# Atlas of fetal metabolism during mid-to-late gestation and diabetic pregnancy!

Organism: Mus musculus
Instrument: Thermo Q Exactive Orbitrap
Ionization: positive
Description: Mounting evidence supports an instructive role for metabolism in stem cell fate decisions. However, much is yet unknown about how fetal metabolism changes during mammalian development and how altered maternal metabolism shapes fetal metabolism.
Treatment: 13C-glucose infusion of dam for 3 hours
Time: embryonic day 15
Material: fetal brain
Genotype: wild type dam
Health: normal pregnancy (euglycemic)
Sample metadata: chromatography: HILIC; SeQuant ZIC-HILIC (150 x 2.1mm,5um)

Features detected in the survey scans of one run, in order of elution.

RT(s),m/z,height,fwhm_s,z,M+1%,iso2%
145,218.175,2.8e4,35,-,-,-
145,303.113,2.6e4,19,-,-,-
148,175.090,1.1e5,310,-,-,-
148,380.086,9.5e4,57,-,-,-
148,190.050,4.6e4,57,-,-,-
148,206.084,4.1e4,44,-,-,-
148,168.069,3.6e4,130,-,-,-
148,202.053,3.5e4,35,-,-,-
148,203.048,3.3e4,41,-,-,-
148,214.252,3.1e4,19,-,-,-
148,275.142,3.1e4,16,-,-,-
148,133.079,2.4e4,127,-,-,-
151,212.084,7.8e4,22,-,-,-
151,159.113,7.3e4,57,-,-,-
151,243.097,4.8e4,32,-,-,-
154,102.055,1.0e5,28,-,-,-
154,404.326,9.6e4,19,-,-,-
154,212.061,8.2e4,38,-,-,-
154,127.050,6.7e4,38,-,-,-
154,161.092,5.8e4,38,-,-,-
154,124.052,5.7e4,25,-,-,-
154,609.344,4.1e4,16,-,-,-
154,223.117,3.5e4,38,-,-,-
154,102.091,3.2e4,136,-,-,-
154,143.081,2.3e4,86,-,-,-
157,144.982,2.4e5,44,-,-,-
157,146.980,1.1e5,51,-,-,-
157,123.091,6.9e4,29,-,-,-
157,150.058,5.8e4,35,-,-,-
157,154.050,4.5e4,32,-,-,-
157,170.092,4.1e4,38,-,-,-
157,491.350,3.5e4,19,-,-,-
157,476.167,2.8e4,32,-,-,-
157,233.150,2.5e4,44,-,-,-
157,150.038,2.5e4,38,-,-,-
157,201.112,2.3e4,54,-,-,-
157,421.166,2.1e4,28,-,-,-
160,160.097,1.0e5,127,-,-,-
160,507.168,9.1e4,32,1,26,-
160,123.070,8.2e4,25,-,-,-
160,210.112,3.9e4,35,-,-,-
160,332.127,3.3e4,25,-,-,-
160,189.113,3.1e4,130,-,-,-
160,148.032,2.6e4,32,-,-,-
160,123.037,2.2e4,19,-,-,-
160,233.065,2.0e4,32,-,-,-
163,227.106,9.2e4,41,-,-,-
163,304.299,4.7e4,38,-,-,-
163,146.020,3.9e4,13,-,-,-
163,210.069,2.3e4,25,-,-,-
163,244.997,1.7e4,29,-,-,-
167,212.128,1.1e5,41,-,-,-
167,145.979,6.7e4,13,-,-,-
167,146.046,6.2e4,22,-,-,-
167,262.024,6.0e4,38,-,-,-
167,259.165,2.7e4,63,-,-,-
167,259.128,2.5e4,35,-,-,-
167,203.128,1.6e4,16,-,-,-
170,232.061,2.6e5,44,-,-,-
170,315.158,2.0e5,126,-,-,-
170,309.326,1.2e5,51,1,23,-
170,234.133,1.1e5,70,-,-,-
170,248.035,7.6e4,44,-,-,-
170,206.048,6.4e4,95,-,-,-
170,147.076,5.4e4,35,-,-,-
170,142.086,5.0e4,155,-,-,-
170,115.050,4.6e4,22,-,-,-
170,100.022,3.4e4,38,-,-,-
170,241.121,3.2e4,45,-,-,-
170,162.149,2.9e4,29,-,-,-
170,297.144,2.6e4,70,-,-,-
170,380.184,2.5e4,45,-,-,-
170,148.097,2.4e4,41,-,-,-
170,128.953,1.9e4,41,-,-,-
170,160.042,1.6e4,48,-,-,-
170,251.054,1.4e4,57,-,-,-
173,146.007,6.4e4,38,-,-,-
173,266.138,5.6e4,51,-,-,-
173,146.075,5.3e4,19,-,-,-
173,146.021,4.2e4,38,-,-,-
173,255.137,4.1e4,35,-,-,-
173,147.026,3.7e4,38,-,-,-
173,146.022,3.1e4,29,-,-,-
173,232.247,1.5e4,44,-,-,-
176,271.074,9.5e4,45,-,-,-
176,148.133,8.0e4,35,-,-,-
176,158.081,7.7e4,139,-,-,-
176,254.159,4.0e4,41,-,-,-
176,147.024,2.3e4,41,-,-,-
176,109.032,1.8e4,22,-,-,-
179,236.167,6.8e4,51,-,-,-
179,240.101,4.8e4,41,-,-,-
179,188.092,4.4e4,98,-,-,-
179,181.053,4.0e4,32,-,-,-
179,256.058,3.1e4,48,-,-,-
179,170.081,2.3e4,79,-,-,-
179,194.048,2.3e4,41,-,-,-
179,274.175,2.1e4,67,-,-,-
179,173.081,1.7e4,70,-,-,-
179,386.166,1.5e4,29,-,-,-
